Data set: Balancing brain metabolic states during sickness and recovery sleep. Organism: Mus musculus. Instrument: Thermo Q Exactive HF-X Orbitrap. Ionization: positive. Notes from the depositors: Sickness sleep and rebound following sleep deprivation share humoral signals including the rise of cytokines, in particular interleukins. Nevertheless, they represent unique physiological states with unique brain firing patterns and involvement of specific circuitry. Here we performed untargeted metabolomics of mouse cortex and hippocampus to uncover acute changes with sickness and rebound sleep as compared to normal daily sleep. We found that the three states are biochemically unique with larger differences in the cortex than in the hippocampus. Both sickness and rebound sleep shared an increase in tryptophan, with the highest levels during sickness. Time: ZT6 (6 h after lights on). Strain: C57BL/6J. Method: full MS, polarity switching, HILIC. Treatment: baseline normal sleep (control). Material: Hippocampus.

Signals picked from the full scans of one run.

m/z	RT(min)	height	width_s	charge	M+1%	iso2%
86.0598	14.27	1.4e6	31	-	-	-
176.9895	14.27	7.7e5	7	-	-	-
212.1193	14.27	3.3e5	8	-	-	-
712.8467	14.28	2.6e5	35	-	-	-
194.0841	14.30	4.1e6	19	-	-	-
135.1013	14.30	3.5e6	17	-	-	-
132.1016	14.30	2.6e6	11	1	6	-
212.0888	14.32	4.3e5	42	-	-	-
176.9661	14.34	8.9e5	19	-	-	-
352.9213	14.34	5.3e5	28	-	-	-
193.9753	14.34	2.9e5	25	-	-	-
176.9520	14.36	7.5e5	9	-	-	-
193.9922	14.36	3.5e5	52	-	-	-
130.0496	14.38	3.0e6	7	-	-	-
240.1416	14.40	3.4e5	295	-	-	-
176.9895	14.42	7.0e5	8	-	-	-
176.9505	14.42	4.1e5	9	-	-	-
904.7684	14.43	6.9e5	108	1	14	-
251.0460	14.47	3.2e5	163	-	-	-
212.0696	14.49	3.4e5	8	-	-	-
130.0496	14.53	2.8e6	6	-	-	-
132.1016	14.53	2.4e6	21	-	-	-
176.9665	14.55	8.4e5	21	-	-	-
728.8051	14.57	8.4e5	119	-	-	-
86.0598	14.58	1.4e6	36	-	-	-
176.9523	14.60	6.9e5	6	-	-	-
130.0496	14.62	2.9e6	9	-	-	-
98.9839	14.62	1.4e6	12	-	-	-
195.1223	14.64	3.2e5	183	-	-	-
135.1012	14.68	3.5e6	16	-	-	-
176.9897	14.68	6.8e5	20	-	-	-
124.0866	14.70	1.4e6	9	-	-	-
352.9227	14.73	5.1e5	43	-	-	-
136.0615	14.75	2.8e6	33	-	-	-
176.9515	14.75	6.9e5	8	-	-	-
98.9839	14.81	1.3e6	6	-	-	-
217.9973	14.83	6.0e6	37	-	-	-
132.1016	14.83	2.4e6	8	-	-	-
212.1019	14.83	3.2e5	9	-	-	-
352.9502	14.83	2.8e5	16	-	-	-
198.9527	14.88	4.1e6	142	-	-	-
176.9523	14.88	7.5e5	6	-	-	-
194.0841	14.90	4.3e6	21	-	-	-
122.0809	14.90	3.0e6	54	-	-	-
152.1278	14.90	2.7e6	20	-	-	-
212.0892	14.90	3.9e5	43	-	-	-
212.0692	14.90	3.7e5	6	-	-	-
352.8803	14.90	2.8e5	17	-	-	-
124.0867	14.92	1.5e6	22	-	-	-
98.9840	14.92	1.3e6	7	-	-	-
552.8433	14.94	2.0e6	247	-	-	-
176.9672	14.94	9.4e5	17	-	-	-
198.9528	14.96	3.8e6	7	-	-	-
130.0497	14.98	2.9e6	19	-	-	-
212.0697	15.00	3.4e5	8	-	-	-
236.9373	15.00	3.2e5	111	-	-	-
902.7938	15.00	2.9e5	35	-	-	-
104.0703	15.02	5.6e6	71	-	-	-
176.9510	15.03	5.9e5	13	-	-	-
98.9840	15.07	1.5e6	13	-	-	-
352.9890	15.07	2.8e5	7	-	-	-
152.1278	15.09	2.8e6	19	-	-	-
176.9664	15.09	8.2e5	39	-	-	-
176.9905	15.09	7.2e5	7	-	-	-
352.9222	15.09	4.6e5	40	-	-	-
114.0660	15.11	4.9e6	22	-	-	-
193.9756	15.13	2.6e5	22	-	-	-
254.9478	15.15	4.7e5	115	-	-	-
411.9167	15.17	4.3e5	119	-	-	-
194.0841	15.18	4.3e6	9	-	-	-
136.0615	15.18	2.6e6	42	-	-	-
176.9894	15.18	6.2e5	6	-	-	-
124.0867	15.20	1.4e6	13	-	-	-
98.9839	15.20	1.4e6	11	-	-	-
176.9666	15.20	8.6e5	22	-	-	-
552.8557	15.20	5.0e5	111	-	-	-
212.0887	15.20	4.1e5	24	-	-	-
212.0703	15.24	3.7e5	6	-	-	-
176.9734	15.26	1.8e6	8	-	-	-
194.0003	15.26	8.8e5	8	-	-	-
176.9758	15.26	7.5e5	6	-	-	-
194.0841	15.28	4.1e6	8	-	-	-
176.9666	15.28	7.7e5	33	-	-	-
352.9226	15.28	4.8e5	46	-	-	-
212.0891	15.28	4.2e5	44	-	-	-
114.0660	15.30	4.8e6	20	-	-	-
176.9904	15.30	6.4e5	12	-	-	-
122.0809	15.37	2.9e6	40	-	-	-
176.9888	15.37	5.4e5	8	-	-	-
130.0496	15.39	2.4e6	4	-	-	-
86.0598	15.43	1.4e6	93	-	-	-
352.8805	15.47	2.7e5	28	-	-	-
130.0496	15.48	3.0e6	7	-	-	-
104.0703	15.52	4.9e6	6	-	-	-
394.8902	15.52	8.3e5	213	-	-	-
176.9897	15.52	6.5e5	10	-	-	-
217.1065	15.56	2.6e6	467	-	-	-
176.9754	15.56	7.7e5	18	-	-	-
352.9469	15.56	4.3e5	126	-	-	-
194.0026	15.56	3.2e5	33	-	-	-
176.9781	15.56	2.7e5	11	-	-	-
152.1278	15.60	2.8e6	20	-	-	-
143.1064	15.60	1.5e6	374	-	-	-
104.0703	15.62	5.3e6	19	-	-	-
91.0540	15.62	1.1e6	461	-	-	-
214.9266	15.62	4.7e5	106	-	-	-
193.9924	15.62	2.9e5	25	-	-	-
98.9839	15.63	1.3e6	18	-	-	-
176.9668	15.63	6.5e5	27	-	-	-
352.9238	15.63	4.0e5	24	-	-	-
212.1206	15.63	2.9e5	24	-	-	-
194.0841	15.65	4.2e6	26	-	-	-
124.0867	15.65	1.3e6	79	-	-	-
212.0894	15.65	3.9e5	28	-	-	-
212.0704	15.65	3.1e5	11	-	-	-
217.9973	15.67	5.4e6	27	-	-	-
132.1016	15.67	2.7e6	26	-	-	-
152.1278	15.71	2.7e6	38	-	-	-
726.8439	15.73	1.3e6	10	-	-	-
902.8076	15.73	4.7e5	8	-	-	-
750.7871	15.73	2.8e5	10	-	-	-
114.0660	15.75	6.0e6	52	-	-	-
550.8795	15.75	3.7e6	10	1	4	3
176.9909	15.75	4.8e5	19	-	-	-
176.9672	15.75	4.7e5	10	-	-	-
574.8250	15.77	4.4e5	9	-	-	-
924.7893	15.77	4.1e5	7	-	-	-
416.8720	15.77	2.8e5	9	-	-	-
200.1721	15.77	2.6e5	36	-	-	-
572.8613	15.78	3.3e6	7	1	4	4
124.0966	15.78	2.3e6	52	-	-	-
111.1166	15.78	1.7e6	463	-	-	-
748.8254	15.78	1.2e6	7	-	-	-
946.7705	15.78	3.6e5	5	-	-	-
116.0815	15.78	3.2e5	17	-	-	-
396.8979	15.80	5.9e6	7	1	2	3
122.0809	15.80	3.0e6	28	-	-	-
594.8433	15.80	2.4e6	7	-	-	-
304.2473	15.80	2.0e6	307	1	20	-
770.8071	15.80	9.2e5	6	-	-	-
792.7891	15.80	8.6e5	6	-	-	-
418.8797	15.82	5.3e6	7	-	-	-
638.8070	15.82	2.1e6	6	-	-	-
616.8251	15.82	2.0e6	6	-	-	-
814.7708	15.82	7.5e5	5	-	-	-
836.7525	15.82	6.3e5	5	-	-	-
858.7348	15.82	4.8e5	6	-	-	-
202.9240	15.82	3.5e5	20	-	-	-
440.8617	15.84	3.9e6	7	-	-	-
462.8435	15.84	3.2e6	8	-	-	-
682.7708	15.84	1.3e6	6	-	-	-
660.7890	15.84	1.3e6	6	-	-	-
902.6979	15.84	5.1e5	5	-	-	-
880.7164	15.84	4.6e5	5	-	-	-
484.8255	15.86	1.3e6	7	-	-	-
546.8257	15.86	9.4e5	7	-	-	-
506.8073	15.86	7.9e5	7	-	-	-
590.7896	15.86	6.3e5	7	-	-	-
704.7530	15.86	5.3e5	5	-	-	-
630.8080	15.86	5.2e5	7	-	-	-
766.7526	15.86	4.9e5	6	-	-	-
568.8076	15.86	4.7e5	7	-	-	-
748.7166	15.86	3.0e5	5	-	-	-
326.8983	15.86	3.0e5	18	-	-	-
282.9087	15.86	2.9e5	18	-	-	-
283.9428	15.86	2.6e5	19	-	-	-
286.8801	15.88	4.2e6	17	-	-	-
348.8803	15.88	7.2e5	17	-	-	-
410.8805	15.88	6.8e5	17	-	-	-
494.8625	15.88	6.0e5	16	-	-	-
696.7538	15.88	4.6e5	6	-	-	-
674.7718	15.88	3.2e5	7	-	-	-
736.7715	15.88	3.2e5	8	-	-	-
652.7900	15.88	2.8e5	7	-	-	-
714.7899	15.88	2.8e5	6	-	-	-
758.7536	15.88	2.7e5	6	-	-	-
326.8725	15.90	2.7e6	17	-	-	-
560.8082	15.90	6.6e5	15	-	-	-
666.7722	15.90	6.4e5	13	-	-	-
684.8087	15.90	5.3e5	13	-	-	-
538.8265	15.90	5.2e5	15	-	-	-
578.8447	15.90	4.9e5	17	-	-	-
600.8265	15.90	4.2e5	9	-	-	-
516.8444	15.90	4.1e5	16	-	-	-
706.7903	15.90	4.1e5	12	-	-	-
476.8262	15.90	4.0e5	15	-	-	-
454.8442	15.90	4.0e5	17	-	-	-
432.8623	15.90	3.6e5	17	-	-	-
622.8084	15.90	3.5e5	13	-	-	-
612.7716	15.90	3.2e5	8	-	-	-
768.7905	15.90	3.1e5	11	-	-	-
790.7727	15.90	2.7e5	12	-	-	-
392.8440	15.92	2.0e6	17	-	-	-
370.8621	15.92	6.6e5	17	-	-	-
582.7901	15.92	5.0e5	12	-	-	-
644.7903	15.92	4.9e5	15	-	-	-
538.8005	15.92	4.2e5	15	-	-	-
516.8189	15.92	2.8e5	15	-	-	-
432.8364	15.93	1.4e6	15	-	-	-
688.7541	15.93	4.3e5	12	-	-	-
